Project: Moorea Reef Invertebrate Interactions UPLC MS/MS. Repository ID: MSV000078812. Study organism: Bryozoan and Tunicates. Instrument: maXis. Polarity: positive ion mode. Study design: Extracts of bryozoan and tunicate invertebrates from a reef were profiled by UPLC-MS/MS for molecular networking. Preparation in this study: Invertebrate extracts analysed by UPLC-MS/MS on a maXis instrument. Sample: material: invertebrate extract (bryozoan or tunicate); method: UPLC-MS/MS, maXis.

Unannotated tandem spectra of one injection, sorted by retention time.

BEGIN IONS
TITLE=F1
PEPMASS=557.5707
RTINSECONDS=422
101.004 11
102.090 21
104.106 11
221.019 10
256.263 97
257.264 28
270.285 12
277.991 10
279.120 10
284.260 12
284.294 100
285.297 28
369.330 13
386.190 9
395.794 9
427.297 11
461.124 9
472.793 10
494.279 10
499.308 15
500.323 17
501.287 10
END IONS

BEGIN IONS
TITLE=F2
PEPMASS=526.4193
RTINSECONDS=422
85.966 13
97.100 10
104.106 9
105.111 13
109.060 10
169.095 12
181.996 9
184.074 15
185.073 9
197.079 16
251.132 10
256.213 9
256.262 100
257.268 24
259.106 9
266.275 12
344.203 9
364.171 10
368.324 11
369.256 9
449.243 10
455.190 10
END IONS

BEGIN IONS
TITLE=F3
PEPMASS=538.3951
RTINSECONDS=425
45.029 21
57.037 21
104.108 48
168.077 44
176.985 20
184.073 100
215.127 25
221.110 19
250.166 21
256.266 39
257.266 28
258.107 23
271.290 21
283.263 87
345.031 20
354.870 24
361.266 19
361.724 20
404.492 23
453.748 20
472.806 19
536.456 34
END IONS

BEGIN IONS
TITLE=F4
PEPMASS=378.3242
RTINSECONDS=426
110.105 29
131.091 28
136.929 100
137.895 30
141.047 37
145.101 30
154.940 59
158.108 38
161.122 28
172.111 87
172.952 33
173.135 29
175.030 27
184.071 29
195.116 31
202.174 28
271.241 35
316.893 28
330.371 37
351.284 33
368.214 29
376.234 31
END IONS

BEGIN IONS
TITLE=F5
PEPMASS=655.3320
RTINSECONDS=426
133.084 63
163.107 45
259.168 100
260.176 60
264.274 65
280.261 51
312.030 46
338.109 52
338.958 46
365.931 46
369.175 52
377.326 47
500.499 94
518.497 80
533.522 46
543.186 75
544.184 48
550.329 46
551.171 53
599.254 96
653.218 48
655.332 74
END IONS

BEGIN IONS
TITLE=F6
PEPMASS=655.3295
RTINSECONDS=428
157.085 27
184.073 31
220.927 28
259.173 34
265.192 32
313.116 52
355.314 26
369.179 35
369.252 28
371.235 28
412.192 28
473.302 29
482.753 26
501.282 30
507.701 33
518.491 52
543.187 69
544.185 60
552.692 27
556.749 26
599.250 100
600.258 82
END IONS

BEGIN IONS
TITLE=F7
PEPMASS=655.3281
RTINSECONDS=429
115.079 37
117.104 37
137.144 31
140.049 33
145.101 31
180.151 33
262.248 29
365.133 29
383.194 30
461.253 27
489.269 34
518.600 30
520.495 27
543.200 59
544.192 29
545.185 37
551.192 29
576.209 33
599.255 100
600.252 50
601.269 29
602.318 34
END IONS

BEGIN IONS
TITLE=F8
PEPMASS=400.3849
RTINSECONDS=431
85.955 20
109.118 13
135.086 13
159.124 14
164.867 15
172.959 13
173.015 13
180.953 13
211.161 14
255.053 16
263.117 15
282.938 15
297.905 17
311.293 100
325.359 13
331.689 14
338.340 13
340.359 16
341.173 13
354.899 15
368.313 16
377.072 14
END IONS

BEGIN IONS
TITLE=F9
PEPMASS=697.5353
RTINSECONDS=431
104.104 21
173.138 23
199.112 19
226.948 19
260.209 18
263.120 20
272.238 19
362.346 23
426.176 21
525.208 26
526.489 21
542.486 52
543.482 23
544.505 28
544.553 19
545.509 25
607.181 22
640.473 100
641.475 23
641.569 37
642.461 19
682.526 22
END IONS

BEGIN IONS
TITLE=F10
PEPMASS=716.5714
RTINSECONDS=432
103.039 22
109.100 23
125.135 22
135.949 27
140.007 24
155.011 24
184.073 43
220.142 22
243.945 25
307.305 24
324.233 25
325.271 100
339.294 23
340.291 45
340.862 25
346.225 23
364.252 26
369.379 22
477.711 34
563.552 25
584.746 23
664.476 22
END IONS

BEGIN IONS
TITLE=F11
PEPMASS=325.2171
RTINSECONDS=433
103.982 61
119.082 58
133.105 62
136.941 15
140.115 64
150.029 100
154.951 62
157.100 79
165.122 53
173.143 70
184.066 39
188.063 73
212.915 58
217.109 45
220.093 92
227.194 42
227.887 88
249.169 48
318.102 91
END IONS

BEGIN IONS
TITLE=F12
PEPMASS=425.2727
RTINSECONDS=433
98.103 35
111.111 41
118.869 44
119.086 45
121.100 37
126.059 45
170.097 40
177.030 38
199.165 42
214.212 37
227.200 41
235.150 50
251.715 35
256.258 42
280.220 37
280.903 100
288.917 51
310.903 38
353.872 45
360.843 36
386.264 45
401.182 36
END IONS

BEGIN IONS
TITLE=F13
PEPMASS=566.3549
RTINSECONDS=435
93.951 30
104.108 32
111.074 27
146.980 29
166.087 30
167.104 26
174.021 25
184.037 27
184.072 100
226.960 27
229.201 26
249.141 24
256.258 28
265.141 37
271.275 24
283.258 24
353.124 33
381.338 74
382.353 55
439.311 24
563.366 24
564.390 25
END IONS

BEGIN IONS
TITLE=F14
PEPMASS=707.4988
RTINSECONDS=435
109.068 59
121.087 63
135.021 67
184.071 66
185.085 64
257.246 79
305.226 64
311.246 60
369.214 66
425.219 54
445.339 71
450.361 71
500.369 69
536.341 67
551.435 54
556.512 100
557.575 59
558.848 61
584.487 59
591.104 70
690.555 57
705.474 54
END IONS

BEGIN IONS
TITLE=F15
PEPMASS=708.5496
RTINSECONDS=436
133.107 31
161.069 30
162.080 33
184.067 29
305.223 33
308.260 29
318.016 31
333.128 38
362.125 35
376.245 29
416.199 36
419.757 35
538.499 31
550.314 28
555.876 30
556.508 100
558.505 31
560.349 31
572.503 28
572.567 31
638.996 36
640.244 32
END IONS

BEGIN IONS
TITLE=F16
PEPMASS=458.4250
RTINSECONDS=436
95.050 26
99.104 34
123.122 25
149.095 26
156.040 32
161.058 27
174.150 100
175.150 28
184.069 28
193.029 27
201.129 26
225.993 30
256.263 30
284.294 72
285.304 26
303.190 26
325.309 43
326.310 36
336.855 24
391.977 32
433.188 54
456.463 24
END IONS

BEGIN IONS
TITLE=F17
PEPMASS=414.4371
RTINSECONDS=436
140.957 51
150.022 24
150.110 30
159.083 28
170.190 28
184.207 27
222.010 29
227.218 27
241.271 25
249.134 29
256.264 28
314.882 50
318.669 27
320.903 28
326.191 26
345.171 28
345.234 25
352.391 100
353.392 45
360.287 29
382.749 33
391.760 27
END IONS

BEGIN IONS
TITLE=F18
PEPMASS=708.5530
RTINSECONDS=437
135.055 61
151.145 77
162.075 76
184.068 100
222.096 59
259.186 72
287.175 66
328.325 80
350.211 58
371.216 59
399.232 58
460.762 62
533.527 59
538.504 64
539.779 59
555.497 58
556.503 96
557.508 80
569.512 59
584.807 61
615.284 72
638.374 61
END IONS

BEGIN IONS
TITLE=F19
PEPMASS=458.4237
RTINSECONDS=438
72.017 27
156.138 100
161.091 23
168.085 21
174.147 43
175.157 23
176.153 22
199.151 25
241.141 22
242.917 22
249.031 21
259.189 29
275.120 22
275.203 24
284.291 51
325.305 51
326.305 26
334.862 20
335.397 26
410.349 20
432.948 20
440.321 22
END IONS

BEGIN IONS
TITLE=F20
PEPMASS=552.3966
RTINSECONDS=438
102.092 23
104.107 33
153.088 23
169.085 24
177.113 25
219.181 29
220.165 26
230.066 25
252.133 26
256.264 30
284.301 25
293.159 28
302.242 28
302.751 24
371.822 24
390.322 27
461.279 24
462.241 24
502.611 26
526.900 25
533.279 33
552.389 100
END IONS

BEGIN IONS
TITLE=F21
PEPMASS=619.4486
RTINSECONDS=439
113.097 53
156.127 49
167.032 57
184.076 58
204.153 53
223.146 56
231.102 47
264.125 46
284.294 49
288.924 50
339.197 56
422.877 46
446.415 58
483.235 59
483.278 43
501.271 50
509.622 46
604.498 51
616.440 43
617.227 57
617.279 47
619.445 100
END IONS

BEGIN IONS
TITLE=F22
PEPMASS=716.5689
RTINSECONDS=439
135.088 25
182.927 29
184.073 75
196.873 37
251.233 34
307.294 26
325.200 25
325.274 87
326.277 36
335.839 29
339.289 100
339.321 29
453.363 29
525.221 33
545.762 26
552.791 28
558.798 26
572.549 25
608.780 27
617.853 27
667.319 29
714.528 26
END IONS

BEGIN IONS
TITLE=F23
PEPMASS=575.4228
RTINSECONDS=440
104.106 64
111.040 74
113.099 60
147.012 61
184.067 81
209.134 74
211.140 60
221.173 73
251.123 57
261.108 69
278.124 63
284.301 100
296.262 70
302.204 61
353.349 73
369.245 63
376.176 91
409.326 66
438.837 61
444.819 76
515.141 60
573.320 69
END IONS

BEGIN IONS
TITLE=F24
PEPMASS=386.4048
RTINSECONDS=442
106.083 14
112.992 14
125.097 16
126.970 19
134.949 15
149.098 13
161.129 14
167.102 24
176.105 13
194.974 17
198.086 18
212.121 14
225.085 21
228.229 15
295.182 15
341.185 14
342.183 16
368.383 20
369.388 17
371.258 15
381.235 14
386.399 100
END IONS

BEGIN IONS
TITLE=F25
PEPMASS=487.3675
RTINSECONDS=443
141.082 12
150.066 10
152.058 10
155.006 11
177.089 10
197.024 12
212.988 12
235.127 10
246.115 15
256.263 39
260.186 11
288.819 11
300.913 10
302.713 11
311.285 11
315.176 13
346.174 11
392.836 10
394.265 10
458.757 13
461.155 12
487.361 100
END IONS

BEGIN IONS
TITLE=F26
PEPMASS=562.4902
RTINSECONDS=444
88.875 24
106.049 36
109.102 22
116.035 21
121.114 24
162.037 21
163.987 22
173.046 24
184.072 43
220.177 22
258.119 28
265.141 22
284.296 86
345.338 21
358.147 23
370.890 22
489.305 23
516.269 23
543.315 23
544.387 27
544.480 24
562.484 100
END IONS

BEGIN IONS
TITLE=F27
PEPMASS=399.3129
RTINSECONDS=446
107.081 18
117.070 18
136.930 19
163.017 19
175.958 19
183.115 18
191.086 17
230.255 22
233.090 19
243.103 21
247.105 36
258.274 22
261.127 25
280.301 35
286.303 30
339.215 18
341.174 18
341.197 18
345.174 22
373.165 18
396.428 21
399.309 100
END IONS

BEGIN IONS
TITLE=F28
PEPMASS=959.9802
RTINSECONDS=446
127.037 28
221.149 56
235.129 30
236.127 27
247.252 28
287.192 28
374.896 28
381.247 100
387.258 26
401.035 27
407.321 26
485.055 38
528.192 31
545.311 26
564.439 30
611.540 27
647.836 25
714.213 28
772.148 32
799.203 40
802.732 30
924.611 26
END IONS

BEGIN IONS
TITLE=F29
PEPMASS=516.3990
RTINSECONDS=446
121.105 11
124.937 15
142.957 11
178.125 12
200.201 100
201.201 22
202.218 10
240.239 10
241.241 14
273.125 11
275.282 12
300.326 10
301.907 13
312.241 10
313.331 12
326.180 11
384.461 14
413.445 11
424.842 13
463.249 11
498.783 11
516.392 27
END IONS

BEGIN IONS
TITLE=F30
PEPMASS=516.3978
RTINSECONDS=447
93.048 12
102.090 11
160.071 15
175.140 11
177.004 11
200.201 100
201.204 29
213.810 12
228.235 17
236.148 14
240.233 22
241.237 12
261.024 14
319.270 13
331.210 13
337.385 17
350.255 12
356.344 20
384.839 11
422.091 12
442.820 15
499.386 12
END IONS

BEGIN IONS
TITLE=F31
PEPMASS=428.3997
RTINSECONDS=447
90.972 11
102.094 10
127.996 12
146.978 12
160.081 12
164.992 10
171.118 14
173.093 10
222.025 11
252.913 12
256.263 100
257.303 11
278.147 10
299.207 10
301.088 10
313.201 11
324.193 11
377.094 11
385.268 13
393.132 11
408.445 11
415.250 10
END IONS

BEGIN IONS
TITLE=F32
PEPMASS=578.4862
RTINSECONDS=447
113.072 23
169.103 19
207.999 20
212.895 28
248.128 20
250.181 33
273.262 29
284.293 60
303.311 22
318.077 21
321.206 31
322.207 27
372.105 19
395.359 23
396.372 27
415.307 23
531.172 25
575.426 31
575.439 27
575.452 49
576.431 20
578.479 100
END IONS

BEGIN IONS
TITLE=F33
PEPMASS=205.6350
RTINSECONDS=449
73.093 34
75.929 27
81.900 31
95.087 34
97.992 54
98.983 28
100.991 28
112.990 36
116.984 34
121.074 39
131.002 100
132.001 36
133.040 51
135.000 32
138.969 39
147.072 30
148.048 34
149.011 55
150.020 39
156.981 34
178.970 29
184.969 31
END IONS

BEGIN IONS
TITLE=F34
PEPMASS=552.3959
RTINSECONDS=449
104.108 15
144.103 18
184.074 40
197.085 20
223.116 17
228.226 28
256.261 38
257.278 16
284.281 16
343.271 24
351.251 18
353.304 16
354.266 26
387.278 19
402.721 16
411.796 18
438.233 17
505.304 16
508.311 18
525.248 17
531.232 18
552.388 100
END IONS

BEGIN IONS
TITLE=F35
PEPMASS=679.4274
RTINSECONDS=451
350.256 18
350.760 11
353.267 100
354.271 9
679.418 18
END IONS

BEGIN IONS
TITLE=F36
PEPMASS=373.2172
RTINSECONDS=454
107.084 31
112.029 30
114.026 24
131.002 100
132.017 28
157.065 26
171.012 27
196.073 26
205.828 29
223.048 48
226.936 26
253.034 30
295.197 42
313.203 62
314.202 34
331.215 51
332.222 32
335.081 26
350.234 30
363.231 27
367.202 27
371.417 30
END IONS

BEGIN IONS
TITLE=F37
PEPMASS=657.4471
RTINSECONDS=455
259.168 23
267.119 100
268.124 23
313.264 10
323.186 82
324.186 26
350.261 12
353.258 16
354.265 14
368.221 11
369.165 11
415.173 44
416.187 10
433.186 33
471.238 17
472.238 12
502.498 11
518.498 12
520.508 18
527.302 24
528.302 20
639.426 13
END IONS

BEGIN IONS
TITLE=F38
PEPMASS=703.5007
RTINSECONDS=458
104.108 17
173.086 14
185.080 15
196.075 13
250.987 12
295.192 14
305.265 13
306.127 14
331.051 15
342.306 14
342.883 14
368.191 12
369.241 12
373.209 100
373.258 12
374.215 37
375.255 14
378.333 42
504.341 12
544.409 13
550.521 33
588.294 14
END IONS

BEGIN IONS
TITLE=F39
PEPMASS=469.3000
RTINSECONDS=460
109.103 25
115.047 22
130.984 25
137.020 29
139.039 23
140.068 22
147.081 24
185.115 24
208.071 25
218.198 29
223.049 22
231.135 22
233.001 25
287.121 27
312.160 23
313.210 28
338.345 54
341.203 29
343.221 100
355.265 26
452.359 26
453.363 25
END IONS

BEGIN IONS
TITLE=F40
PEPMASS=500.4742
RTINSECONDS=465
84.105 16
147.119 30
158.966 17
161.971 16
167.992 15
177.997 21
188.147 16
215.022 17
218.886 15
227.202 18
231.114 18
244.225 71
281.187 19
283.263 100
301.285 18
313.221 17
313.274 15
359.235 19
367.189 28
385.279 15
393.115 16
471.155 16
END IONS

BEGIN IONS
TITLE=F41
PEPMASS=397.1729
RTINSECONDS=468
147.118 76
161.130 39
162.110 50
184.073 66
184.107 48
189.159 76
193.010 37
218.127 40
236.234 38
252.119 39
259.259 46
264.267 75
267.168 37
294.874 56
298.715 52
333.081 47
343.049 37
348.672 43
348.757 48
356.137 60
364.866 37
365.141 100
END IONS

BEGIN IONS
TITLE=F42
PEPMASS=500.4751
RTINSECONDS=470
107.032 7
121.107 8
124.120 8
146.117 10
186.052 7
189.815 8
190.786 8
198.178 8
200.201 28
201.204 16
219.101 10
225.912 7
239.257 8
244.226 100
262.244 14
283.262 96
284.262 25
335.211 7
341.908 8
348.668 8
438.422 24
461.833 7
END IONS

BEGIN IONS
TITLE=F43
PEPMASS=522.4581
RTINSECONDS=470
102.058 16
102.851 20
121.109 15
137.099 21
142.067 19
147.115 19
158.968 16
175.146 16
196.137 18
230.156 17
243.773 24
244.225 100
245.232 18
259.032 15
274.213 15
332.018 20
344.314 20
369.191 16
375.913 21
392.824 15
431.381 16
475.278 15
END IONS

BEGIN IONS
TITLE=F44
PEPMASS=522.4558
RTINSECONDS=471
109.100 31
134.100 27
177.157 24
184.069 23
186.126 23
219.171 32
244.223 100
245.228 24
257.093 30
302.156 29
339.185 27
342.137 28
378.900 29
399.797 32
405.232 24
411.994 24
420.206 28
423.232 27
442.193 27
479.307 53
485.383 28
520.314 26
END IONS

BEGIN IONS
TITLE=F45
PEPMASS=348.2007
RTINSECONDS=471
125.092 39
133.107 50
175.138 46
176.116 49
190.155 46
193.038 39
196.007 40
203.143 39
209.090 50
214.151 43
219.174 100
220.176 88
223.156 52
244.992 40
283.158 50
289.211 41
308.173 38
314.159 49
317.133 39
335.153 70
343.112 41
348.197 62
END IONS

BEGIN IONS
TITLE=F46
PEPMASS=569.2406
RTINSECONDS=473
104.110 72
157.105 74
173.093 87
184.078 89
213.121 66
218.756 74
235.159 64
246.167 67
247.145 72
260.154 69
284.156 75
287.074 72
291.193 87
300.871 62
348.190 75
348.698 100
352.213 72
368.717 59
513.332 70
566.349 70
566.418 72
567.476 77
END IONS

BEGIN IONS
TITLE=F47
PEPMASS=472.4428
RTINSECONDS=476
95.085 11
104.106 9
122.074 11
147.110 9
162.977 10
214.206 19
256.269 9
258.280 10
263.084 10
264.279 11
265.198 9
268.131 14
283.261 100
284.265 39
286.269 9
310.899 10
328.923 9
340.356 9
356.315 10
406.842 10
424.415 10
434.256 9
END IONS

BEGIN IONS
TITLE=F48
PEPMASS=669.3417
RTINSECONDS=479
94.065 47
151.145 42
301.257 45
313.107 43
331.214 43
358.150 47
369.184 89
369.241 48
386.750 47
391.162 45
514.499 88
516.496 42
525.891 48
530.512 46
532.510 60
557.199 74
568.449 45
613.266 76
613.331 52
614.269 68
667.391 44
669.334 100
END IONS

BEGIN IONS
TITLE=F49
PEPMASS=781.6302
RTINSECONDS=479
107.966 30
146.977 34
164.132 34
181.100 33
184.072 100
185.075 30
200.957 34
291.082 32
302.723 34
307.299 31
389.300 31
392.298 32
418.792 35
522.508 33
629.515 38
636.917 33
637.314 35
722.542 34
723.552 58
739.251 41
757.271 36
781.620 58
END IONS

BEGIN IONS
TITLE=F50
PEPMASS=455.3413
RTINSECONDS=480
120.093 24
131.088 21
181.022 21
185.150 27
191.114 28
200.202 100
201.202 38
240.074 19
240.277 19
254.110 20
268.216 24
283.260 41
284.264 20
284.296 38
285.303 27
294.123 25
301.969 19
302.270 22
325.100 21
391.796 23
398.283 19
423.810 24
END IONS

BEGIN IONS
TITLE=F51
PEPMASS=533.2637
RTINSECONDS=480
157.113 19
158.963 34
165.089 21
186.044 21
202.109 18
235.153 17
278.904 18
283.192 21
307.339 18
325.089 17
331.261 18
370.882 19
380.373 18
399.797 19
487.326 17
513.287 18
513.450 23
515.241 100
516.241 29
530.292 20
531.413 32
531.502 29
END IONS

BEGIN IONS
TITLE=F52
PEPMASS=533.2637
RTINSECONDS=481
135.115 13
148.845 11
238.127 15
261.146 12
294.215 13
304.046 11
320.223 12
338.830 11
342.041 11
359.228 11
394.703 12
397.113 14
399.300 14
436.448 13
501.180 10
506.242 10
515.241 47
516.238 30
516.333 11
517.253 12
531.394 11
533.257 100
END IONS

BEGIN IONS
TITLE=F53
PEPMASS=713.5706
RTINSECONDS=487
140.045 26
156.040 11
163.146 10
184.073 14
257.228 38
274.252 23
293.280 15
325.271 30
342.302 10
362.338 30
378.341 12
540.516 29
541.509 20
556.515 17
557.506 16
558.523 100
559.523 41
574.519 76
575.525 43
576.534 16
655.479 12
695.547 12
END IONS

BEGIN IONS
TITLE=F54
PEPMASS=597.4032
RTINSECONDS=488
131.088 59
147.078 100
153.095 92
157.098 78
159.086 54
159.148 56
171.112 78
183.113 61
187.145 60
195.117 86
197.093 67
201.169 68
213.017 60
222.141 61
247.143 64
269.198 68
299.186 72
330.230 56
349.757 66
363.227 56
496.329 56
540.343 54
END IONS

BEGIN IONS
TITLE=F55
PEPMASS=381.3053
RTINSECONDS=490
102.092 20
105.072 41
112.120 25
125.005 27
159.985 22
160.108 21
165.145 23
169.100 22
184.072 59
185.080 21
209.165 21
213.161 26
250.247 22
264.176 22
265.269 23
295.187 42
313.209 52
314.206 31
331.215 100
332.222 32
333.219 22
349.218 39
END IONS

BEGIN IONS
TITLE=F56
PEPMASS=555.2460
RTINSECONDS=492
141.047 11
172.090 9
181.092 9
227.182 9
254.240 14
256.263 52
275.252 10
295.192 11
301.210 100
302.213 32
313.240 9
315.200 11
331.212 13
509.227 11
511.248 12
523.463 10
537.222 47
538.225 28
539.228 14
552.276 16
553.267 20
553.366 11
END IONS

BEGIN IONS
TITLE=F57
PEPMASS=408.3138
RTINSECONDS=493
94.027 29
95.030 23
108.045 25
123.116 26
136.074 24
151.018 24
163.107 27
164.105 37
173.095 57
175.109 26
178.118 24
191.106 100
192.109 23
192.133 36
221.171 58
231.138 27
247.105 24
250.177 50
251.177 35
295.212 23
313.205 28
333.244 37
END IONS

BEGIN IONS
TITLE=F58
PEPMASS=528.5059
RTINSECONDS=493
70.099 7
87.063 7
119.087 7
146.115 13
228.231 11
244.231 9
255.226 10
256.234 7
262.243 7
272.258 83
273.263 16
283.228 8
283.262 100
284.267 21
290.264 16
300.291 8
399.282 9
466.460 10
487.247 12
489.264 11
505.262 9
515.244 95
END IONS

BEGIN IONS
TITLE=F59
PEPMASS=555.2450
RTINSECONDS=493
123.109 7
211.184 9
216.916 8
248.131 8
256.260 38
257.242 13
282.286 8
295.192 14
301.210 100
302.215 19
303.239 8
313.207 9
331.215 30
355.067 8
366.738 8
417.782 7
483.282 9
485.313 7
511.233 9
537.227 15
552.281 11
553.378 11
END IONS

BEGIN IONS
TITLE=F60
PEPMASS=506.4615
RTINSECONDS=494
81.999 7
134.875 7
139.114 7
141.018 7
145.103 8
153.179 9
169.103 8
196.011 10
200.081 7
200.201 59
201.203 15
220.930 8
228.231 100
229.235 37
255.138 7
256.264 27
270.279 7
372.900 8
374.846 7
384.345 8
430.258 10
500.676 10
END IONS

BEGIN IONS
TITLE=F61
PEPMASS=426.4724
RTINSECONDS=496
105.068 66
123.118 56
125.094 54
141.037 51
162.944 78
191.086 53
201.171 51
212.234 100
256.213 51
274.279 59
279.003 56
343.846 66
347.195 58
362.666 59
363.175 58
370.384 61
382.443 63
385.159 58
397.271 55
408.462 56
423.506 63
424.506 54
END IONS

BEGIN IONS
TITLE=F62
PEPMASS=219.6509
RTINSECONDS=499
82.020 9
97.990 26
100.988 29
109.106 47
112.998 40
118.999 34
131.004 100
132.005 30
149.006 28
150.017 22
152.952 33
161.096 33
167.019 32
174.938 22
175.962 24
176.818 9
189.024 28
199.058 26
209.087 8
218.115 27
END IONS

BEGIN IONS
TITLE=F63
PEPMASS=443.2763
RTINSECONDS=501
104.106 16
106.085 13
177.010 18
187.093 14
201.002 13
221.181 14
237.148 14
245.120 15
252.723 17
254.132 15
256.267 15
303.276 14
320.971 13
323.222 75
323.268 14
328.209 13
341.232 61
342.244 30
343.259 13
359.246 100
360.249 25
377.731 14
END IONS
